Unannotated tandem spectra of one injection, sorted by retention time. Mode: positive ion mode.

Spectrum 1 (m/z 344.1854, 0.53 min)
strong (>30%): 116.0664 201.1232 229.1199
medium (5-30%): 84.0388 102.0494 202.1269 227.1030 230.1224 245.1131
weak (<5%): 117.0704 118.0836 181.0967 185.1622 209.0905 344.1841

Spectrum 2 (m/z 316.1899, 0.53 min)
strong (>30%): 215.1392 316.1903
medium (5-30%): 86.0907 171.1116 185.1645 199.1076 216.1399 298.1794
weak (<5%): 118.0822 143.1138 153.1005 155.0791 181.0960 200.1103 205.0820 213.1593 229.1171 272.1651

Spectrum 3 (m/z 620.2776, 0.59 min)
strong (>30%): 86.0897 259.0913 388.1375 406.1483 473.2263 620.2767
medium (5-30%): 84.0383 102.0497 130.0441 142.1195 147.0737 148.0575 167.0797 168.0599 185.0903 187.1410 197.1262 203.0997 213.0845 215.1368 231.0974 232.1010 241.0808 260.0894 277.1027 278.1082 326.1703 344.1806 360.1437 370.1234 389.1350 445.2253 474.2263 489.1823 507.1921 602.2657

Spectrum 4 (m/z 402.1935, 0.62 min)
strong (>30%): 84.0737 148.0567 235.0920
medium (5-30%): 84.0370 86.0884 101.1032 102.0486 129.0967 130.0447 157.0924 173.1236 181.1296 185.0906 199.0724 201.1236 213.1206 217.0798 240.1334 245.0733 258.1449 285.1523 314.1331 327.1630 332.1478 355.1606 356.1495 373.1724 384.1839 384.6777 393.1861
weak (<5%): 85.0753 195.1132 223.1245 227.0638 241.1158 393.6893

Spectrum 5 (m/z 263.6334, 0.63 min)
strong (>30%): 84.0372 110.0654 227.1120
medium (5-30%): 86.0891 102.0495 113.0649 141.0612 143.1142 166.0580 169.0577 199.1116 210.1032 228.1154 251.1500 254.1488
weak (<5%): 83.0527 85.0405 87.0923 90.0484 93.0376 96.0377 111.0688 138.0614 156.0725 157.1306 171.1078 181.1074 209.1012 232.1178 234.1214 244.1662 255.1305

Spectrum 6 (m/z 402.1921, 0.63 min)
strong (>30%): 84.0365 84.0739 102.0487 129.0976 148.0560 235.0907 332.1458
medium (5-30%): 86.0847 130.0445 149.0579 157.0995 167.0814 171.1119 181.1308 185.0871 187.1056 199.0675 199.1080 213.1162 217.0797 240.1340 241.1225 245.0774 258.1422 285.1500 314.1354 327.1603 355.1653 356.1476 373.1737 384.1820 384.6784 393.1854 393.6969 394.1921 400.2124

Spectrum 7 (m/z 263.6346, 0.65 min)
strong (>30%): 84.0373 110.0658 227.1138
medium (5-30%): 86.0902 90.0496 102.0493 111.0683 141.0611 143.1135 169.0590 199.1114 210.1060 228.1149 255.1323
weak (<5%): 83.0539 85.0404 87.0932 93.0379 96.0369 113.0658 138.0653 166.0576 167.0628 171.1071 181.1030 209.1010 232.1183 234.1211 251.1505

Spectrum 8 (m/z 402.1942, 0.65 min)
strong (>30%): 84.0746 102.0495 130.0447 148.0567 332.1443
medium (5-30%): 82.0557 83.0388 84.0387 85.0776 86.0892 101.1014 103.0533 111.1287 120.0767 129.0973 141.0589 157.0933 168.1011 171.0728 185.0918 196.0927 215.1367 217.0815 217.1134 235.0911 236.0953 240.1357 245.0712 309.1580 314.1423 355.1622 373.1803 375.6680 384.6770 393.1839 393.6902

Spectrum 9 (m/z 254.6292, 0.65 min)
strong (>30%): 84.0373 110.0678
medium (5-30%): 86.0909 95.0523 98.0383 98.0548 106.0373 111.0713 119.0391 121.9871 126.0712 127.0847 130.0986 132.0280 141.0621 154.0816 156.0689 156.1266 167.1144 181.1101 195.0658 195.1129 199.1193 211.1160 213.0704 221.1059 225.1267 227.1140 228.1145 229.1050 230.0675 241.1682 244.1688 245.1045 251.1466 253.1283

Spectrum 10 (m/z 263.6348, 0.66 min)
strong (>30%): 84.0375 86.0891 110.0660 227.1135
medium (5-30%): 83.0543 85.0406 90.0500 102.0492 113.0649 141.0632 143.1161 144.0769 145.0763 156.0765 157.1285 158.1329 166.0593 169.0541 170.0609 181.1059 199.1138 209.1067 219.1093 228.1167 244.1659 247.1113 251.1511 252.1537 255.1472
weak (<5%): 93.0407 96.0401 129.1003 200.1193 210.1085 238.0884 245.1447

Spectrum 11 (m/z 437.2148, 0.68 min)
strong (>30%): 110.0649 156.0728 437.2169
medium (5-30%): 86.0888 136.0762 157.0779 203.0654 203.0978
weak (<5%): 84.0334 84.0749 87.0555 87.0978 111.0642 112.0842 126.0844 129.0580 148.0594 176.0850 207.1143 214.0931 215.1430 233.1528 237.1133 251.1265 269.1619 271.1292 280.1505 298.1393 316.1522 322.1668 334.1370 366.2114 371.1812 391.2102 413.6852 419.2180

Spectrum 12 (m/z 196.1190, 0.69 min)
strong (>30%): 120.0763
medium (5-30%): 84.0728 103.0477 121.0787 124.1070 147.1098 154.0724 172.0657 196.1198
weak (<5%): 86.0908 93.0656 97.0565 98.0539 98.9759 101.1028 103.0231 113.0672 119.9062 119.9983 120.1355 130.0845 141.1382 148.1129 164.1012 169.1317 190.9588

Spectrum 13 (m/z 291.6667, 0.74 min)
strong (>30%): 84.0367 84.0738 129.0982 215.1399 260.1492 283.1535
medium (5-30%): 85.0796 101.0615 118.0821 129.0632 130.0565 138.1272 167.0840 195.0755 205.1085 205.1383 211.1135 212.1431 216.1477 226.1244 226.1516 238.1485 240.1317 241.1360 247.1473 248.1385 254.1463 268.1339 284.0835 287.1406
weak (<5%): 102.0426 111.0963 130.0928 155.9919 212.0939 274.1579

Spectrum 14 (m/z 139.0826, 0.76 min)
strong (>30%): 121.0710 139.0822
medium (5-30%): 109.0701
weak (<5%): 77.0313 80.0411 93.0427 94.0584 96.0653 108.0608 111.0473 111.9606 122.0738

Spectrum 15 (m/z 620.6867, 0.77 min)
strong (>30%): 130.0456 147.0728 201.1196 262.1033
medium (5-30%): 84.0380 86.0890 88.0337 101.0644 102.0483 153.0609 156.0995 171.0742 181.0574 183.0759 184.0885 185.0617 202.1229 202.1454 228.0980 229.1169 239.0682 245.0760 256.0959 263.1019 325.1104 351.1299 408.1567 498.6646 499.1677 513.1316 513.7071 514.2116 522.7149 540.0045 562.6960 571.6964

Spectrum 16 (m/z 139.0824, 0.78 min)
strong (>30%): 121.0713 139.0829
medium (5-30%): 84.0369 96.0614 109.0730
weak (<5%): 88.9434 94.0557 96.0399 108.0664 110.0801 122.0684 124.0586

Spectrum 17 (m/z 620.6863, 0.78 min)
strong (>30%): 147.0736 201.1214 262.1027
medium (5-30%): 84.0375 84.0748 88.0328 101.0657 102.0508 126.0479 127.0453 130.0456 133.0520 139.0479 156.0970 181.0533 185.0503 199.0694 202.1255 212.9141 228.1001 229.1133 244.0902 245.0741 256.0911 263.1059 264.0999 353.9468 357.1090 373.1349 398.1609 413.9770 427.1529 456.2058 498.6664 505.1915 571.6947

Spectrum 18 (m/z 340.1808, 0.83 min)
strong (>30%): 110.0656 147.0728 155.0880 227.1026 244.1295 266.1259 323.1476
medium (5-30%): 83.0540 84.0367 86.0892 111.0684 115.0851 120.0753 130.0470 138.0632 146.0564 158.0909 176.0802 186.0835 188.0691 189.0722 205.0967 228.1136 245.1347 249.0984 267.1252 288.1093 299.1679 305.1399 324.1512
weak (<5%): 121.0348 159.0881 181.1025 204.0835 221.0948 271.1680

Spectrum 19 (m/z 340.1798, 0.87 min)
strong (>30%): 110.0660 155.0888 244.1286 266.1225
medium (5-30%): 84.0350 86.0908 93.0371 115.0821 130.0460 147.0728 148.0777 176.0800 188.0689 227.1012 229.1518 245.1283 249.1004 260.1194 267.1264 287.1253 288.1108 299.1683 305.1387 323.1439 324.1457 326.1692
weak (<5%): 123.0510 143.1150 151.0442 187.1103 189.0746 205.1206 220.1227 228.1030 306.1345 309.1392

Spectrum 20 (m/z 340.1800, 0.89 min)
strong (>30%): 86.0893 110.0653 147.0721 155.0877 227.1022 244.1284 266.1235 323.1462
medium (5-30%): 84.0377 111.0676 115.0828 125.0668 130.0489 171.1134 176.0800 181.1000 186.0866 205.0913 205.1179 212.0981 226.1208 228.1021 229.1545 239.1388 245.1313 248.1163 249.0998 267.1341 279.1230 288.1098 289.1122 299.1711 305.1357 309.1470 324.1560 326.1704

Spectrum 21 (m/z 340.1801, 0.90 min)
strong (>30%): 110.0660 155.0883 227.1018 244.1294 266.1233 323.1488
medium (5-30%): 84.0381 86.0889 111.0717 115.0796 116.0618 129.0951 130.0447 147.0733 186.0868 221.1003 229.1513 239.1367 245.1356 249.1022 260.1123 267.1301 268.1350 271.1780 288.1095 289.1120 305.1342 306.1271 309.1389 326.1736
weak (<5%): 83.0618 113.0677 125.0657 188.0667 232.1251 238.1258

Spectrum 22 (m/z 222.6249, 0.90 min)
strong (>30%): 84.0379 130.0458 173.1265 201.1224
medium (5-30%): 83.0543 86.0900 115.0831 116.0659 128.0753 128.1013 131.0450 131.0759 136.0893 166.1211 178.0838
weak (<5%): 86.0727 87.0469 96.9793 110.0628 122.0827 125.1058 130.0697 138.0881 139.0867 141.9527 147.0734 153.0410 158.0583 161.0704 177.1094 178.1239 183.1105 183.1356 184.1006 211.1465 218.9927

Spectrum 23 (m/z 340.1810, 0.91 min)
strong (>30%): 110.0675 147.0731 155.0908 227.1017 244.1296 266.1238 323.1505
medium (5-30%): 83.0529 84.0374 86.0903 111.0706 115.0781 129.0970 130.0476 140.0786 157.0938 176.0815 207.1160 212.1059 213.0938 221.1103 229.1544 239.1345 245.1314 248.1154 249.0944 249.1198 261.1020 267.1349 288.1039 299.1660 305.1344 306.1311 309.1447 324.1553 326.1722

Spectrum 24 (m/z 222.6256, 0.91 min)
strong (>30%): 84.0357 130.0450 173.1255
medium (5-30%): 85.0370 86.0910 87.0511 115.0678 115.0835 174.1343 191.1096 199.1038 201.1219
weak (<5%): 84.0721 90.0497 95.0505 101.0644 102.0486 107.0454 115.0029 130.0176 132.0500 136.0955 153.0995 163.0703 168.1554 169.0168 175.1349 177.1078 183.1409 185.9385 191.0336 202.1219 204.1067 204.9844 219.0288 221.0750

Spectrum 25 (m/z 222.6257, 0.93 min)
strong (>30%): 84.0373 130.0458 173.1243
medium (5-30%): 86.0920 87.0489 101.0624 107.0646 115.0802 115.1102 128.1037 131.0797 147.0759 154.0365 159.9707 174.1271 181.0088 198.9538 201.1236 202.1176
weak (<5%): 88.9256 112.0671 131.9563 141.9578 157.0913 167.0237 184.0964

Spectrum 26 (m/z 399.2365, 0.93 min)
strong (>30%): 399.2378
medium (5-30%): 84.0388 86.0899 116.0667 158.0903 175.1200 197.1266 213.1225
weak (<5%): 84.0795 102.0473 110.0596 112.0809 129.0975 141.0987 144.0747 156.0705 157.0916 159.0917 173.0928 176.1015 178.0469 185.0415 198.1236 201.1228 240.1387 262.0782 270.1867 292.7899 295.0835 296.1298 358.8451 365.1141 381.1877 382.2019 385.2067 393.6849

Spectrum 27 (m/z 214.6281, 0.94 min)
strong (>30%): 84.0371 130.0452
medium (5-30%): 86.0898 110.0646 115.0809 131.0501 143.9926 148.1180 157.1301 169.0987 185.1255
weak (<5%): 76.0329 85.0408 86.0506 87.0750 94.0548 97.0639 100.9324 126.0427 128.0930 138.1283 147.0753 148.0598 154.9010 158.1325 161.0036 167.1109 168.0890 171.1943 183.1502 185.0838 187.1235 188.0123 197.9925 201.0970 213.0862

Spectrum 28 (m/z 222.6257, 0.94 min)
strong (>30%): 84.0383 130.0471 173.1253
medium (5-30%): 84.0732 86.0899 87.0481 108.0757 115.0841 120.0877 121.0705 131.0444 141.9497 158.0902 159.9661 162.9620 165.1654 167.0647 182.9838 201.1231 207.1511

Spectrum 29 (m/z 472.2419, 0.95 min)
strong (>30%): 181.0948 229.1186 338.1375 454.2319 472.2444
medium (5-30%): 83.0557 84.0378 102.0471 118.0796 148.0581 180.1112 183.1102 198.1232 199.0959 201.1216 208.1072 209.0905 227.1072 244.1296 247.1293 261.0873 339.1444 344.1797 355.1593 409.2109 455.2324 456.2338
weak (<5%): 180.0860 191.0800 212.1147 266.0627 302.0375 325.1903 337.1494 391.2011 437.2068

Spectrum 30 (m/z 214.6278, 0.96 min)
strong (>30%): 84.0365 86.0903 115.0815 130.0469 157.1306
medium (5-30%): 84.0136 98.0605 101.0643 102.0444 140.1380 181.0961 185.1258 187.1154 213.0845 213.1271
weak (<5%): 81.0274 85.0207 85.0325 87.0994 100.9344 116.0411 116.0876 125.9803 127.0820 131.0519 132.0515 135.0921 147.0717 158.0126 167.0784 168.0796 169.1127 179.1286 192.1190 194.1180 198.0477

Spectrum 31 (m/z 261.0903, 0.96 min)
strong (>30%): 84.0367 104.0469 150.0551 167.0783 213.0827
medium (5-30%): 84.0740 85.0402 86.0913 102.0492 110.0654 122.0617 129.0984 130.0455 132.0773 133.0271 144.0741 146.0533 149.0693 152.0516 159.0887 168.0842 188.0708 195.0744 215.0841 245.0931 261.0892
weak (<5%): 120.0676 151.0632 160.0873 166.0592 170.0571 193.9935 215.1386 231.1143 243.0756 244.1658

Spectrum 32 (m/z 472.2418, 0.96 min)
strong (>30%): 229.1180 454.2311 472.2428
medium (5-30%): 83.0537 84.0369 102.0491 180.1104 181.0951 183.1116 199.1066 208.1089 209.0903 247.1289 338.1380 344.1822 355.1609 409.2111 437.2037 455.2328 456.2314
weak (<5%): 86.0889 118.0785 191.0791 198.1238 210.0962 211.1382 217.1216 226.1183 227.1029 230.1222 248.1346 261.0894 310.1383 337.1495 339.1404 391.1965

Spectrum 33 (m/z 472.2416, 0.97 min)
strong (>30%): 209.0901 229.1176 454.2311
medium (5-30%): 83.0518 84.0372 102.0487 180.1098 181.0945 183.1098 199.1068 208.1057 230.1181 247.1277 310.1414 338.1346 344.1814 355.1617 409.2062 455.2254 472.2419
weak (<5%): 86.0892 118.0823 182.0946 201.1201 210.0949 211.1077 226.1219 227.1007 248.1262 337.1521 339.1405 437.2053 456.2170 456.2424

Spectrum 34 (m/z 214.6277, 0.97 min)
strong (>30%): 84.0372 86.0886 130.0452
medium (5-30%): 84.0734 84.9517 115.0791 129.1006 157.1306 158.1329 185.1253 197.0672 199.1086 213.1194
weak (<5%): 102.0693 110.0774 116.0792 123.0833 128.0987 129.0593 131.0454 148.0541 149.0739 150.1009 158.0446 159.0892 163.0813 166.1172 168.1056 169.1134 179.1304 181.0963 183.1555 185.1481 192.1264 208.1000 213.0859

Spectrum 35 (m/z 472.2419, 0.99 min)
strong (>30%): 181.0963 229.1170 454.2327 472.2459
medium (5-30%): 83.0538 84.0363 102.0484 129.0595 180.1107 183.1085 199.1071 201.1232 208.1065 209.0894 210.0930 211.1045 227.1015 230.1164 247.1266 310.1339 338.1390 344.1706 409.2100 455.2219 456.2390
weak (<5%): 101.0653 118.0785 129.0970 133.0509 147.0730 226.1172 229.1565 339.1418 355.1726 391.1984 437.1640

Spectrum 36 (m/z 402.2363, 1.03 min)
strong (>30%): 86.0901 133.0575 171.1109 232.1306 270.1820 289.1524 402.2381
medium (5-30%): 87.0508 129.0987 134.0607 143.1138 157.0921 172.1136 215.1026 225.1628 233.1307 235.1017 242.1851 246.1467 272.1228 290.1570 385.2092 391.6632
weak (<5%): 87.0910 104.0436 116.0273 193.9601 211.9966 264.0977 271.1398 271.1958 288.1088 311.0899 384.2260 386.2175 400.2395

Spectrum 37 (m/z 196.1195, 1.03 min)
strong (>30%): 120.0761
medium (5-30%): 84.0759 93.0645 98.0538 103.0465 121.0789 129.0692 129.0984 140.0328 147.1111 154.0705 169.1357 172.0718
weak (<5%): 86.0909 89.0480 91.0439 110.0566 110.0692 112.0144 113.0672 120.1025 121.9204 130.0826 130.1034 131.0474 131.0873 148.1009 155.0745 168.0993 174.9737 174.9835 178.1205 180.9790 188.1055

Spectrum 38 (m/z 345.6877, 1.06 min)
strong (>30%): 84.0726 85.0218 88.0308 101.1014 110.0673 129.0952 134.0387 231.0942
medium (5-30%): 86.0889 89.0365 102.0466 116.0672 120.0782 124.0339 139.0494 155.0711 157.9729 161.1041 173.1281 183.1480 185.0645 193.0476 197.1249 199.1064 203.1038 204.0926 213.0888 215.1020 227.1121 231.0620 240.0894 242.1815 244.1646 249.0748 343.2308 344.1723

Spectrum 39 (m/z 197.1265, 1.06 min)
strong (>30%): 197.1271
medium (5-30%): 84.0735 98.0546 120.0771 121.0785 154.0699 169.1255 190.9604
weak (<5%): 98.9758 100.0657 106.9902 110.0647 125.1100 126.9492 137.0023 140.0467 153.0606 154.0438 164.0777 169.0658 171.1135 172.9392 179.0912 185.1201 195.1046

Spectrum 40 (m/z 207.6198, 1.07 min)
strong (>30%): 84.0375 86.0907 115.0805 130.0453 143.1128 189.0720
medium (5-30%): 84.9512 102.0503 105.0299 121.9790 125.8426 131.0528 134.0581 136.0788 143.0694 144.0739 144.9653 145.0414 145.0769 146.0557 147.0616 149.1067 163.0891 165.0564 165.1333 171.1082 176.0663 181.0948 184.1144 194.1124 201.9368
weak (<5%): 85.0377 134.0309

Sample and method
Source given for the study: Homo sapiens
Acquired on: maXis
Sample: medium: tryptic soy broth; strain: Staphylococcus epidermidis NIHLM070; method: C18 reverse phase, positive ESI, maXis Impact HD; material: culture supernatant; setting: aerobic; extract: SPE, 100% methanol elution
Project: HMP cultures full set
